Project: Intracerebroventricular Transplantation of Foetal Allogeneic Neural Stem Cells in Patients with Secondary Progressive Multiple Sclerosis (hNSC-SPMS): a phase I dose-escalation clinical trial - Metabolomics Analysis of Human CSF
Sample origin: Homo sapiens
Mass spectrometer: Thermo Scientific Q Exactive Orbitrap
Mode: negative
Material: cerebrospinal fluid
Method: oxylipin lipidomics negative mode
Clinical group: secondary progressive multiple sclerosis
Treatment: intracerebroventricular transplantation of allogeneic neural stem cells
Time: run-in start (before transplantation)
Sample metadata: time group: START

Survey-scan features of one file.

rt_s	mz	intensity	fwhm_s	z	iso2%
145	234.9109	2.1e4	60	-	-
145	226.0064	2.0e5	3	-	-
145	291.0159	1.7e5	3	1	-
145	227.0041	1.7e5	3	-	-
145	223.3764	1.6e5	1	-	-
145	242.0376	1.6e5	3	-	-
145	243.0356	1.3e5	3	-	-
145	343.9618	1.1e5	3	-	-
145	357.0076	1.1e5	3	-	-
145	277.0156	1.1e5	3	-	-
145	385.9615	9.6e4	3	1	-
145	331.0088	9.3e4	3	-	-
145	375.9326	7.5e4	3	-	-
145	287.0446	7.1e4	3	-	-
145	240.0636	6.8e4	12	-	-
145	365.9036	6.2e4	3	-	-
145	485.9777	5.9e4	3	-	-
145	309.0140	5.3e4	3	-	-
145	283.0861	5.0e4	3	-	-
145	227.1285	5.0e4	56	-	-
145	342.9642	4.5e4	3	-	-
145	377.9294	3.9e4	3	-	-
145	279.0127	3.9e4	2	-	-
145	383.9822	3.8e4	2	-	-
145	145.9297	3.7e4	28	-	-
145	137.0233	3.5e4	74	-	-
145	411.9491	3.1e4	2	-	-
145	331.0710	2.9e4	3	-	-
145	344.9599	2.9e4	2	-	-
145	756.0738	2.4e4	3	-	-
145	263.0086	2.4e4	59	-	-
145	410.9519	2.1e4	2	-	-
146	222.6792	1.0e5	2	-	-
146	340.9638	8.3e4	3	-	-
146	216.1237	4.0e4	146	-	-
146	459.9989	2.6e4	2	-	-
146	330.9351	2.2e4	2	-	-
146	403.1972	2.2e4	5	-	-
146	493.0695	2.0e4	66	-	-
146	300.0254	1.6e5	3	-	-
146	301.0232	1.0e5	3	-	-
146	242.9433	6.9e4	144	-	-
146	658.1582	4.7e4	109	-	-
146	573.1091	3.1e4	94	-	-
146	292.9953	3.1e4	1	-	-
146	367.0139	3.1e4	2	-	-
146	353.0137	2.8e4	3	-	-
146	182.9206	2.3e4	66	-	-
146	269.0340	2.1e4	2	-	-
147	500.0903	3.4e4	90	-	-
147	257.1757	3.3e4	95	-	-
147	270.0786	1.7e5	2	1	-
147	223.3746	6.2e4	3	-	-
147	327.9741	2.9e4	4	-	-
148	222.6840	2.8e4	4	-	-
148	239.4446	2.1e4	2	-	-
148	289.1659	2.8e4	4	-	-
148	223.0943	2.7e4	8	-	-
148	107.0237	2.0e4	55	-	-
148	201.1126	1.4e5	9	-	-
149	301.0058	1.6e5	3	-	-
149	302.0054	3.2e4	3	-	-
149	282.9948	2.9e4	8	-	-
149	285.0897	3.3e4	2	-	-
150	375.0246	2.5e4	7	-	-
150	228.1602	1.2e5	3	-	-
150	159.1017	8.3e4	6	-	-
150	235.9259	6.4e4	71	-	-
150	118.9256	6.0e4	3	-	-
150	253.9550	4.0e4	64	-	-
150	239.1287	2.5e4	7	-	-
151	187.1332	5.4e4	27	-	-
151	224.0613	2.8e4	29	-	-
152	300.0255	1.1e5	3	-	-
152	301.0233	8.3e4	4	-	-
152	367.0139	2.4e4	3	-	-
152	353.0137	2.2e4	2	-	-
155	237.0437	3.2e4	5	-	-
155	409.2232	2.2e4	2	-	-
155	645.1307	2.9e4	91	-	-
155	180.9231	2.5e4	91	-	-
155	417.2131	3.9e4	6	-	-
155	359.1500	2.0e4	2	-	-
156	240.0638	4.5e4	13	-	-
157	287.1504	2.2e4	12	-	-
157	487.2549	6.2e4	4	1	-
157	152.0343	2.2e4	22	-	-
159	367.1585	9.2e4	2	1	-
159	271.1553	5.3e4	8	-	-
159	168.9985	1.1e5	2	-	-
159	118.9256	5.8e4	9	-	-
159	152.9671	3.8e4	2	-	-
159	343.9618	3.5e4	2	-	-
159	152.9846	3.3e4	2	-	-
159	485.9779	2.1e4	2	-	-
159	213.0252	2.0e4	3	-	-
159	287.0446	2.8e5	2	-	-
159	242.0377	2.2e5	2	1	-
159	211.0459	2.1e5	2	-	-
159	243.0357	1.7e5	2	-	-
